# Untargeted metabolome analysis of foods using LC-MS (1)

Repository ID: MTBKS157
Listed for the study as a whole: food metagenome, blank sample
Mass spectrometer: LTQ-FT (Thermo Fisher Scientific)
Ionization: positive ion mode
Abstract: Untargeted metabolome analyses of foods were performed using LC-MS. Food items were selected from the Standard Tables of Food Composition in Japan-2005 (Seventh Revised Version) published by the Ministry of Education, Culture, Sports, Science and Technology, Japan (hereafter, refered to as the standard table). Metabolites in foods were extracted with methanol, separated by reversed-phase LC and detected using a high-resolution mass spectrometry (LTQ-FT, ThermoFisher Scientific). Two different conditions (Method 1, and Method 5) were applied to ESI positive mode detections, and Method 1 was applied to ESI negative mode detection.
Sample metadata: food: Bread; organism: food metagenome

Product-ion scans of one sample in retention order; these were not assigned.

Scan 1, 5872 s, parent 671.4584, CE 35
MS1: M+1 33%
Peak | MZ | Rel. Int.
1 | 640.431 | 1000

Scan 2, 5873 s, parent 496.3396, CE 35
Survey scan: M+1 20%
Peak | MZ | Rel. Int.
1 | 184.002 | 859
2 | 478.421 | 1000

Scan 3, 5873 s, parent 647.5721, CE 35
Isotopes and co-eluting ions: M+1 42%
Peak | MZ | Rel. Int.
1 | 247.206 | 174
2 | 324.075 | 185
3 | 352.054 | 181
4 | 353.283 | 116
5 | 367.267 | 159
6 | 440.358 | 202
7 | 449.499 | 78
8 | 451.416 | 191
9 | 458.509 | 335
10 | 510.791 | 126
11 | 547.578 | 117
12 | 559.803 | 623
13 | 587.330 | 182
14 | 589.444 | 228
15 | 600.776 | 218
16 | 612.258 | 102
17 | 629.456 | 1000
18 | 630.082 | 790

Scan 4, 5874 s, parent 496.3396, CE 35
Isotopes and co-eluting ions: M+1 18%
Peak | MZ | Rel. Int.
1 | 184.024 | 868
2 | 478.397 | 1000

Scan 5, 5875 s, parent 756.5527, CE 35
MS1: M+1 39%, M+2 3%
Peak | MZ | Rel. Int.
1 | 365.431 | 163
2 | 500.241 | 738
3 | 501.280 | 154
4 | 507.465 | 316
5 | 512.849 | 187
6 | 517.622 | 397
7 | 528.226 | 379
8 | 547.971 | 272
9 | 564.034 | 277
10 | 579.551 | 182
11 | 597.306 | 256
12 | 615.589 | 671
13 | 616.318 | 118
14 | 640.072 | 952
15 | 641.417 | 1000
16 | 712.413 | 344
17 | 713.652 | 199
18 | 738.516 | 139

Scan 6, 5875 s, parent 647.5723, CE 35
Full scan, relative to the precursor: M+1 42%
Peak | MZ | Rel. Int.
1 | 278.321 | 92
2 | 279.196 | 95
3 | 367.052 | 60
4 | 451.216 | 91
5 | 517.326 | 131
6 | 535.538 | 60
7 | 543.006 | 138
8 | 545.194 | 68
9 | 574.249 | 60
10 | 576.413 | 80
11 | 578.360 | 98
12 | 587.583 | 204
13 | 593.580 | 64
14 | 604.499 | 116
15 | 611.586 | 246
16 | 620.526 | 191
17 | 628.608 | 297
18 | 629.589 | 1000

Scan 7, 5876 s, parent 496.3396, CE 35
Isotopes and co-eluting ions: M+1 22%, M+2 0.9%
Peak | MZ | Rel. Int.
1 | 183.993 | 910
2 | 478.392 | 1000

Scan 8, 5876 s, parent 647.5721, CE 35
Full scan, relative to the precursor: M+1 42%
Peak | MZ | Rel. Int.
1 | 279.196 | 220
2 | 306.193 | 167
3 | 319.170 | 249
4 | 324.379 | 87
5 | 369.203 | 85
6 | 450.147 | 255
7 | 587.131 | 44
8 | 602.119 | 89
9 | 611.291 | 66
10 | 629.562 | 1000
11 | 630.732 | 187

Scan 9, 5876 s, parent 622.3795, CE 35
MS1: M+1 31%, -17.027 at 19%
Peak | MZ | Rel. Int.
1 | 413.423 | 38
2 | 487.225 | 24
3 | 569.336 | 52
4 | 587.263 | 1000
5 | 604.517 | 34
6 | 605.153 | 47

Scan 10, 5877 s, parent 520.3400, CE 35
Peak | MZ | Rel. Int.
1 | 184.099 | 102
2 | 249.188 | 34
3 | 271.196 | 34
4 | 293.025 | 39
5 | 369.176 | 94
6 | 383.344 | 71
7 | 461.270 | 60
8 | 489.189 | 830
9 | 502.452 | 1000

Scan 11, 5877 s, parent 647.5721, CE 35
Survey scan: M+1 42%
Peak | MZ | Rel. Int.
1 | 255.046 | 42
2 | 325.309 | 175
3 | 341.256 | 56
4 | 374.810 | 86
5 | 393.717 | 104
6 | 463.061 | 122
7 | 465.464 | 116
8 | 525.465 | 54
9 | 528.389 | 58
10 | 543.865 | 168
11 | 597.247 | 70
12 | 613.480 | 287
13 | 616.455 | 52
14 | 617.079 | 78
15 | 630.451 | 1000
16 | 631.427 | 308

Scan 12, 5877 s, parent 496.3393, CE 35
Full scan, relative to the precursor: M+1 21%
Peak | MZ | Rel. Int.
1 | 183.985 | 1000
2 | 185.023 | 169
3 | 478.452 | 636
4 | 479.425 | 700

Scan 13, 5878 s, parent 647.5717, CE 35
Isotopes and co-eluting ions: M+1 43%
Peak | MZ | Rel. Int.
1 | 253.216 | 161
2 | 308.229 | 144
3 | 367.319 | 174
4 | 513.463 | 182
5 | 522.737 | 93
6 | 535.557 | 164
7 | 561.464 | 637
8 | 571.120 | 136
9 | 594.497 | 139
10 | 612.483 | 321
11 | 613.512 | 93
12 | 617.242 | 264
13 | 630.049 | 410
14 | 631.034 | 1000
15 | 631.810 | 167

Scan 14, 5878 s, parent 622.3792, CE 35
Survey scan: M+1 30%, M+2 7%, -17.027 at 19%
Peak | MZ | Rel. Int.
1 | 413.284 | 24
2 | 487.356 | 52
3 | 569.495 | 90
4 | 587.276 | 1000
5 | 605.224 | 29

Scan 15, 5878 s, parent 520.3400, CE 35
Peak | MZ | Rel. Int.
1 | 184.079 | 173
2 | 292.971 | 30
3 | 369.133 | 63
4 | 383.177 | 31
5 | 489.092 | 738
6 | 502.463 | 1000

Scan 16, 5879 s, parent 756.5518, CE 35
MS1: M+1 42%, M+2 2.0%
Peak | MZ | Rel. Int.
1 | 292.227 | 83
2 | 345.417 | 27
3 | 413.377 | 25
4 | 445.221 | 31
5 | 471.336 | 71
6 | 496.238 | 120
7 | 530.984 | 59
8 | 583.272 | 54
9 | 627.687 | 103
10 | 635.720 | 60
11 | 640.273 | 1000
12 | 640.943 | 21
13 | 669.285 | 58
14 | 681.493 | 23
15 | 690.594 | 68
16 | 722.258 | 131
17 | 739.397 | 79

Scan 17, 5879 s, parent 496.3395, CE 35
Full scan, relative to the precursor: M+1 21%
Peak | MZ | Rel. Int.
1 | 183.972 | 1000
2 | 185.012 | 184
3 | 478.511 | 697
4 | 479.441 | 982

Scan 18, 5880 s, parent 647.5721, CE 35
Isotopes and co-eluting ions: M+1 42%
Peak | MZ | Rel. Int.
1 | 299.161 | 166
2 | 355.099 | 111
3 | 368.168 | 349
4 | 382.292 | 146
5 | 391.830 | 185
6 | 419.740 | 364
7 | 423.259 | 107
8 | 425.956 | 101
9 | 436.979 | 106
10 | 448.667 | 115
11 | 532.001 | 140
12 | 556.805 | 178
13 | 579.511 | 165
14 | 597.409 | 205
15 | 604.790 | 409
16 | 612.290 | 245
17 | 630.578 | 1000
18 | 631.478 | 753

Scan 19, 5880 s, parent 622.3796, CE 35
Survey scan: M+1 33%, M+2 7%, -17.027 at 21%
Peak | MZ | Rel. Int.
1 | 487.170 | 46
2 | 569.422 | 72
3 | 587.251 | 1000
4 | 587.946 | 20
5 | 605.245 | 60

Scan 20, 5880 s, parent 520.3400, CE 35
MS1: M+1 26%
Peak | MZ | Rel. Int.
1 | 184.024 | 169
2 | 293.071 | 24
3 | 369.082 | 34
4 | 383.066 | 22
5 | 488.575 | 81
6 | 489.190 | 439
7 | 502.437 | 1000

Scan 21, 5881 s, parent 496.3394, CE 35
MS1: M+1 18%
Peak | MZ | Rel. Int.
1 | 183.999 | 749
2 | 185.130 | 389
3 | 466.728 | 37
4 | 478.377 | 176
5 | 479.453 | 1000

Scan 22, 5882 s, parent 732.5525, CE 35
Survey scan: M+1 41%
Peak | MZ | Rel. Int.
1 | 329.314 | 32
2 | 463.284 | 27
3 | 507.206 | 56
4 | 577.589 | 73
5 | 591.049 | 109
6 | 591.649 | 1000
7 | 611.186 | 592
8 | 715.203 | 832

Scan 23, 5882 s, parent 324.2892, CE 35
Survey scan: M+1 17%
Peak | MZ | Rel. Int.
1 | 123.062 | 41
2 | 162.069 | 38
3 | 163.142 | 36
4 | 176.179 | 34
5 | 215.207 | 40
6 | 227.090 | 33
7 | 241.285 | 30
8 | 242.211 | 37
9 | 245.306 | 99
10 | 246.245 | 312
11 | 247.238 | 373
12 | 264.300 | 177
13 | 265.236 | 359
14 | 270.191 | 54
15 | 291.205 | 46
16 | 306.862 | 283
17 | 308.371 | 1000
18 | 309.317 | 859

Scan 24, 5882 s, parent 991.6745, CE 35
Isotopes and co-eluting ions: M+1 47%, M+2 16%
Peak | MZ | Rel. Int.
1 | 308.012 | 22
2 | 419.263 | 63
3 | 478.345 | 156
4 | 496.325 | 1000
5 | 510.293 | 207
6 | 564.118 | 93
7 | 644.907 | 56
8 | 679.280 | 147
9 | 683.394 | 54
10 | 697.677 | 65
11 | 906.442 | 36
12 | 973.134 | 148

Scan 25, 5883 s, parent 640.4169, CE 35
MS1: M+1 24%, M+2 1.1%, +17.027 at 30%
Peak | MZ | Rel. Int.
1 | 196.145 | 643
2 | 214.062 | 767
3 | 283.301 | 82
4 | 387.443 | 34
5 | 398.993 | 57
6 | 427.152 | 342
7 | 444.687 | 27
8 | 486.370 | 40
9 | 527.258 | 1000
10 | 589.987 | 31
11 | 612.330 | 416
12 | 621.246 | 85

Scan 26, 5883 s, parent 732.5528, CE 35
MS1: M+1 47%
Peak | MZ | Rel. Int.
1 | 373.414 | 25
2 | 507.144 | 48
3 | 520.849 | 25
4 | 567.524 | 21
5 | 577.389 | 83
6 | 578.062 | 21
7 | 591.480 | 1000
8 | 611.213 | 505
9 | 715.208 | 760

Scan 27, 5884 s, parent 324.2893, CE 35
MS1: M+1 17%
Peak | MZ | Rel. Int.
1 | 124.087 | 91
2 | 145.101 | 81
3 | 164.194 | 195
4 | 166.113 | 78
5 | 176.036 | 66
6 | 177.174 | 118
7 | 200.099 | 136
8 | 215.055 | 77
9 | 222.015 | 85
10 | 230.157 | 99
11 | 241.296 | 168
12 | 245.190 | 420
13 | 246.247 | 808
14 | 247.222 | 1000
15 | 263.034 | 305
16 | 264.134 | 689
17 | 265.202 | 664
18 | 269.297 | 150

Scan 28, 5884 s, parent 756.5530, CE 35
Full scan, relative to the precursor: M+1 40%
Peak | MZ | Rel. Int.
1 | 348.995 | 107
2 | 353.284 | 57
3 | 428.219 | 80
4 | 445.065 | 104
5 | 451.421 | 104
6 | 464.552 | 72
7 | 497.471 | 63
8 | 500.544 | 61
9 | 505.252 | 731
10 | 576.450 | 100
11 | 591.270 | 359
12 | 625.831 | 124
13 | 629.679 | 129
14 | 640.290 | 1000
15 | 669.231 | 70
16 | 697.552 | 208
17 | 703.510 | 135
18 | 738.990 | 133

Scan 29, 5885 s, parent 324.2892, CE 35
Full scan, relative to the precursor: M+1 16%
Peak | MZ | Rel. Int.
1 | 158.182 | 34
2 | 160.953 | 21
3 | 163.054 | 23
4 | 165.032 | 33
5 | 172.108 | 30
6 | 175.024 | 45
7 | 179.087 | 46
8 | 200.100 | 21
9 | 214.240 | 25
10 | 221.278 | 32
11 | 226.194 | 55
12 | 240.235 | 77
13 | 245.203 | 489
14 | 254.231 | 25
15 | 263.193 | 414
16 | 268.179 | 86
17 | 306.361 | 1000
18 | 307.306 | 797

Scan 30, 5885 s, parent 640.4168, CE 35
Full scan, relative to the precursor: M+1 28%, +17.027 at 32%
Peak | MZ | Rel. Int.
1 | 196.092 | 890
2 | 205.200 | 66
3 | 214.067 | 1000
4 | 244.103 | 78
5 | 277.190 | 23
6 | 313.956 | 82
7 | 327.100 | 33
8 | 357.873 | 41
9 | 389.356 | 45
10 | 399.038 | 158
11 | 407.315 | 53
12 | 427.186 | 946
13 | 444.868 | 132
14 | 499.470 | 39
15 | 527.367 | 966
16 | 568.514 | 57
17 | 612.346 | 247
18 | 622.690 | 58

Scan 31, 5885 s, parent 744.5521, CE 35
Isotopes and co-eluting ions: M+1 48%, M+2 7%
Peak | MZ | Rel. Int.
1 | 603.587 | 1000
2 | 727.249 | 25

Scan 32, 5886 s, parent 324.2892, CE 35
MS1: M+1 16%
Peak | MZ | Rel. Int.
1 | 158.080 | 27
2 | 161.068 | 21
3 | 165.101 | 25
4 | 172.110 | 32
5 | 175.119 | 28
6 | 178.962 | 45
7 | 198.079 | 23
8 | 214.195 | 22
9 | 226.206 | 45
10 | 228.280 | 25
11 | 242.210 | 68
12 | 245.263 | 398
13 | 254.204 | 39
14 | 263.279 | 273
15 | 268.247 | 76
16 | 306.306 | 1000
17 | 307.359 | 860

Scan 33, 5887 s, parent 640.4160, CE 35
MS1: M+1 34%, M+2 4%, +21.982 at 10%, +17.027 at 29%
Peak | MZ | Rel. Int.
1 | 186.169 | 55
2 | 196.178 | 811
3 | 214.045 | 721
4 | 268.033 | 59
5 | 332.325 | 105
6 | 369.346 | 83
7 | 427.319 | 761
8 | 428.398 | 48
9 | 512.510 | 38
10 | 527.447 | 1000
11 | 559.149 | 69
12 | 608.382 | 340
13 | 612.613 | 270
14 | 621.826 | 45
15 | 622.658 | 49
16 | 623.652 | 174

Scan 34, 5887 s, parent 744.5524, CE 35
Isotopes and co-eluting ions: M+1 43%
Peak | MZ | Rel. Int.
1 | 603.515 | 1000

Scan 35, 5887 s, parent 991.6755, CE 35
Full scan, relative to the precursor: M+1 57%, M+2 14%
Peak | MZ | Rel. Int.
1 | 419.373 | 20
2 | 420.511 | 21
3 | 478.412 | 311
4 | 496.276 | 1000
5 | 497.388 | 28
6 | 510.380 | 70
7 | 679.380 | 162
8 | 696.794 | 21
9 | 697.481 | 48
10 | 973.249 | 29

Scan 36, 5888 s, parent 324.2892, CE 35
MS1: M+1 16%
Peak | MZ | Rel. Int.
1 | 122.994 | 32
2 | 161.032 | 63
3 | 172.162 | 51
4 | 175.112 | 41
5 | 179.118 | 30
6 | 186.096 | 26
7 | 200.241 | 38
8 | 212.260 | 37
9 | 214.187 | 63
10 | 226.161 | 52
11 | 228.240 | 54
12 | 242.140 | 53
13 | 254.261 | 50
14 | 263.275 | 376
15 | 268.180 | 59
16 | 282.246 | 32
17 | 306.334 | 965
18 | 307.327 | 1000

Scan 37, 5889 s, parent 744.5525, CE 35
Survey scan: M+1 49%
Peak | MZ | Rel. Int.
1 | 603.606 | 1000
2 | 726.648 | 23

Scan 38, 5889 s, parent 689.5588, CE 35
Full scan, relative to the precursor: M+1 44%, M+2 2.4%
Peak | MZ | Rel. Int.
1 | 265.035 | 22
2 | 332.295 | 21
3 | 414.088 | 25
4 | 433.355 | 20
5 | 445.744 | 52
6 | 463.238 | 107
7 | 464.232 | 74
8 | 486.285 | 21
9 | 506.609 | 30
10 | 566.879 | 91
11 | 568.199 | 531
12 | 589.700 | 31
13 | 640.566 | 38
14 | 645.090 | 21
15 | 654.326 | 21
16 | 671.308 | 499
17 | 672.188 | 1000

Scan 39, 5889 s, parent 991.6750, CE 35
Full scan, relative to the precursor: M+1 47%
Peak | MZ | Rel. Int.
1 | 478.408 | 171
2 | 496.359 | 1000
3 | 581.218 | 91
4 | 697.233 | 158
5 | 932.719 | 23

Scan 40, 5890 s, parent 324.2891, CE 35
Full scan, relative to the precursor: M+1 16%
Peak | MZ | Rel. Int.
1 | 123.117 | 29
2 | 158.157 | 36
3 | 162.113 | 32
4 | 165.998 | 27
5 | 173.085 | 29
6 | 176.109 | 55
7 | 193.107 | 32
8 | 198.165 | 22
9 | 201.201 | 26
10 | 217.157 | 31
11 | 241.235 | 60
12 | 245.286 | 156
13 | 255.259 | 24
14 | 264.312 | 217
15 | 283.315 | 26
16 | 306.701 | 46
17 | 307.334 | 1000
18 | 308.378 | 928

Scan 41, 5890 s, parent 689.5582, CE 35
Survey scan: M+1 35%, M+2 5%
Peak | MZ | Rel. Int.
1 | 265.703 | 28
2 | 329.289 | 34
3 | 397.107 | 31
4 | 413.365 | 23
5 | 463.320 | 38
6 | 464.212 | 23
7 | 562.326 | 31
8 | 567.261 | 112
9 | 568.189 | 400
10 | 643.388 | 24
11 | 671.541 | 500
12 | 672.365 | 1000

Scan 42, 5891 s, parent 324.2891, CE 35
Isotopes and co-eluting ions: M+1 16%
Peak | MZ | Rel. Int.
1 | 129.154 | 49
2 | 153.018 | 45
3 | 177.037 | 110
4 | 215.045 | 40
5 | 226.136 | 112
6 | 243.176 | 108
7 | 245.212 | 131
8 | 265.247 | 63
9 | 284.694 | 206
10 | 296.164 | 49
11 | 308.315 | 1000
12 | 309.349 | 648

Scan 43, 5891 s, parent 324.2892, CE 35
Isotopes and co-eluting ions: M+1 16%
Peak | MZ | Rel. Int.
1 | 149.076 | 21
2 | 161.137 | 31
3 | 172.033 | 26
4 | 176.185 | 20
5 | 212.268 | 23
6 | 215.181 | 36
7 | 228.275 | 23
8 | 243.194 | 42
9 | 245.274 | 111
10 | 255.295 | 23
11 | 263.082 | 49
12 | 264.208 | 255
13 | 268.182 | 28
14 | 269.308 | 59
15 | 306.695 | 170
16 | 307.361 | 1000
17 | 308.315 | 788

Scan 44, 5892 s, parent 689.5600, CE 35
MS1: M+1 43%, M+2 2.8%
Peak | MZ | Rel. Int.
1 | 266.192 | 46
2 | 397.127 | 21
3 | 425.498 | 34
4 | 463.331 | 57
5 | 478.116 | 32
6 | 507.389 | 76
7 | 527.745 | 42
8 | 566.747 | 108
9 | 567.655 | 312
10 | 568.344 | 457
11 | 612.547 | 42
12 | 654.832 | 48
13 | 671.436 | 466
14 | 672.313 | 1000

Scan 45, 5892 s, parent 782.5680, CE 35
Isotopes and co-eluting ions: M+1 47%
Peak | MZ | Rel. Int.
1 | 262.125 | 1000
2 | 263.290 | 171
3 | 282.899 | 103
4 | 413.312 | 150
5 | 500.720 | 216
6 | 502.321 | 118
7 | 580.698 | 156
8 | 599.508 | 92
9 | 601.657 | 83
10 | 667.513 | 299
11 | 676.575 | 93
12 | 697.522 | 163
13 | 705.228 | 113
14 | 733.074 | 103
15 | 739.802 | 166
16 | 746.360 | 131
17 | 764.601 | 443
18 | 765.577 | 103

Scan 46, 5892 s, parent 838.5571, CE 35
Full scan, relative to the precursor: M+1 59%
Peak | MZ | Rel. Int.
1 | 461.076 | 56
2 | 507.594 | 20
3 | 525.707 | 61
4 | 653.495 | 1000
5 | 727.296 | 21
6 | 740.787 | 58
7 | 745.477 | 21
8 | 803.115 | 21
9 | 820.289 | 32
10 | 821.088 | 38
11 | 838.553 | 41

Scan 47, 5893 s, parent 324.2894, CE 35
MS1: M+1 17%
Peak | MZ | Rel. Int.
1 | 172.148 | 37
2 | 173.112 | 44
3 | 186.184 | 27
4 | 212.213 | 34
5 | 212.988 | 24
6 | 214.246 | 24
7 | 218.097 | 30
8 | 222.265 | 25
9 | 226.123 | 30
10 | 227.098 | 42
11 | 229.229 | 28
12 | 241.221 | 104
13 | 246.275 | 498
14 | 255.268 | 42
15 | 263.159 | 66
16 | 264.264 | 398
17 | 269.310 | 45
18 | 307.354 | 1000

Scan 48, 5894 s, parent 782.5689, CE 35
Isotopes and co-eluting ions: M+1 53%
Peak | MZ | Rel. Int.
1 | 262.316 | 953
2 | 263.255 | 261
3 | 303.146 | 264
4 | 354.276 | 547
5 | 410.406 | 999
6 | 457.230 | 352
7 | 470.565 | 521
8 | 501.517 | 762
9 | 577.321 | 248
10 | 601.440 | 339
11 | 641.625 | 1000
12 | 673.462 | 394
13 | 691.092 | 787
14 | 721.137 | 938
15 | 744.742 | 183
16 | 763.657 | 692
17 | 764.669 | 683
18 | 768.728 | 527

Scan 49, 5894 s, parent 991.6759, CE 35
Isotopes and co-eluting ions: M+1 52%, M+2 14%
Peak | MZ | Rel. Int.
1 | 405.252 | 45
2 | 478.524 | 205
3 | 479.489 | 42
4 | 496.399 | 1000
5 | 497.455 | 327
6 | 510.028 | 53
7 | 549.330 | 30
8 | 603.266 | 32
9 | 679.447 | 144
10 | 680.437 | 51
11 | 683.777 | 62
12 | 712.485 | 29
13 | 715.412 | 64
14 | 744.307 | 30
15 | 864.683 | 95
16 | 932.489 | 133
17 | 933.875 | 51
18 | 935.561 | 30

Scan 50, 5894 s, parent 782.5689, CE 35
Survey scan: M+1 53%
Peak | MZ | Rel. Int.
1 | 262.936 | 555
2 | 360.724 | 551
3 | 379.311 | 438
4 | 471.356 | 209
5 | 498.366 | 391
6 | 523.564 | 658
7 | 534.264 | 316
8 | 541.627 | 310
9 | 564.668 | 146
10 | 578.971 | 356
11 | 579.612 | 349
12 | 580.242 | 210
13 | 604.058 | 168
14 | 674.478 | 1000
15 | 716.668 | 527
16 | 739.436 | 178
17 | 747.828 | 276
18 | 765.050 | 128

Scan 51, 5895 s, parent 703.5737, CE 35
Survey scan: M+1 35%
Peak | MZ | Rel. Int.
1 | 291.218 | 22
2 | 353.202 | 54
3 | 410.404 | 22
4 | 448.415 | 26
5 | 475.692 | 40
6 | 504.215 | 24
7 | 520.680 | 22
8 | 563.463 | 192
9 | 568.199 | 88
10 | 569.472 | 31
11 | 579.671 | 38
12 | 627.307 | 41
13 | 633.406 | 32
14 | 641.977 | 33
15 | 670.941 | 24
16 | 685.447 | 1000
17 | 686.551 | 554

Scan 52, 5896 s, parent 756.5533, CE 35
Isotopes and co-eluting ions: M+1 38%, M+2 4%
Peak | MZ | Rel. Int.
1 | 262.078 | 196
2 | 307.243 | 1000
3 | 327.143 | 315
4 | 509.266 | 729
5 | 520.387 | 170
6 | 694.080 | 147
7 | 707.552 | 303
8 | 712.447 | 430
9 | 724.440 | 253

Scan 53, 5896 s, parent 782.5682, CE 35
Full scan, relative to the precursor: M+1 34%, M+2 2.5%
Peak | MZ | Rel. Int.
1 | 262.028 | 1000
2 | 393.414 | 641
3 | 425.158 | 967
4 | 597.802 | 355
5 | 612.135 | 184
6 | 694.334 | 164
7 | 721.220 | 562
8 | 726.651 | 543
9 | 764.515 | 891

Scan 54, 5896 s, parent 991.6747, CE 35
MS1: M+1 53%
Peak | MZ | Rel. Int.
1 | 475.203 | 22
2 | 478.386 | 423
3 | 479.318 | 63
4 | 496.299 | 1000
5 | 497.367 | 315
6 | 510.200 | 118
7 | 511.354 | 40
8 | 679.326 | 182
9 | 680.403 | 65
10 | 683.438 | 28
11 | 696.402 | 46
12 | 698.540 | 24
13 | 713.478 | 24
14 | 801.703 | 21
15 | 933.932 | 31
16 | 975.884 | 24

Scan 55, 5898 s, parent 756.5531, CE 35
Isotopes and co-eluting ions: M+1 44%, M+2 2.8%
Peak | MZ | Rel. Int.
1 | 342.268 | 508
2 | 464.543 | 311
3 | 598.478 | 1000
4 | 603.508 | 604
5 | 614.773 | 629
6 | 615.723 | 782
7 | 710.388 | 736
8 | 712.468 | 552

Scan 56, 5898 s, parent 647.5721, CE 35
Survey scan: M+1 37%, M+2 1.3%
Peak | MZ | Rel. Int.
1 | 353.287 | 639
2 | 439.206 | 187
3 | 487.186 | 295
4 | 533.060 | 119
5 | 574.564 | 181
6 | 587.396 | 88
7 | 591.593 | 127
8 | 620.295 | 836
9 | 629.382 | 1000
10 | 630.427 | 603

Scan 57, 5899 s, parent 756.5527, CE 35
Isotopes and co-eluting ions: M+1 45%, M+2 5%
Peak | MZ | Rel. Int.
1 | 261.926 | 167
2 | 386.729 | 186
3 | 445.020 | 84
4 | 449.339 | 360
5 | 502.402 | 288
6 | 518.479 | 233
7 | 547.542 | 310
8 | 571.805 | 122
9 | 579.733 | 86
10 | 585.464 | 207
11 | 614.504 | 1000
12 | 615.689 | 473
13 | 620.327 | 151
14 | 681.496 | 139
15 | 710.277 | 318
16 | 724.623 | 136
17 | 738.774 | 145
18 | 739.871 | 142

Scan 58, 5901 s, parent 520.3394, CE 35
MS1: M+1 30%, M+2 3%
Peak | MZ | Rel. Int.
1 | 184.081 | 201
2 | 460.187 | 40
3 | 489.102 | 34
4 | 501.932 | 113
5 | 502.547 | 1000

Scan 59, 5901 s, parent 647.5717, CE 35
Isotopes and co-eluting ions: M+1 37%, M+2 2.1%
Peak | MZ | Rel. Int.
1 | 307.378 | 242
2 | 325.033 | 367
3 | 351.309 | 184
4 | 367.313 | 358
5 | 405.336 | 134
6 | 420.766 | 428
7 | 488.665 | 453
8 | 499.515 | 236
9 | 519.275 | 446
10 | 525.278 | 204
11 | 533.396 | 127
12 | 559.533 | 168
13 | 575.765 | 157
14 | 601.594 | 328
15 | 606.524 | 274
16 | 611.370 | 310
17 | 629.442 | 1000
18 | 630.234 | 410

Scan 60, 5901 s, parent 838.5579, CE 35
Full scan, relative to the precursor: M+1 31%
Peak | MZ | Rel. Int.
1 | 400.651 | 36
2 | 524.623 | 51
3 | 525.867 | 24
4 | 526.632 | 44
5 | 608.495 | 58
6 | 653.505 | 1000
7 | 658.445 | 45
8 | 819.642 | 55
9 | 821.746 | 25
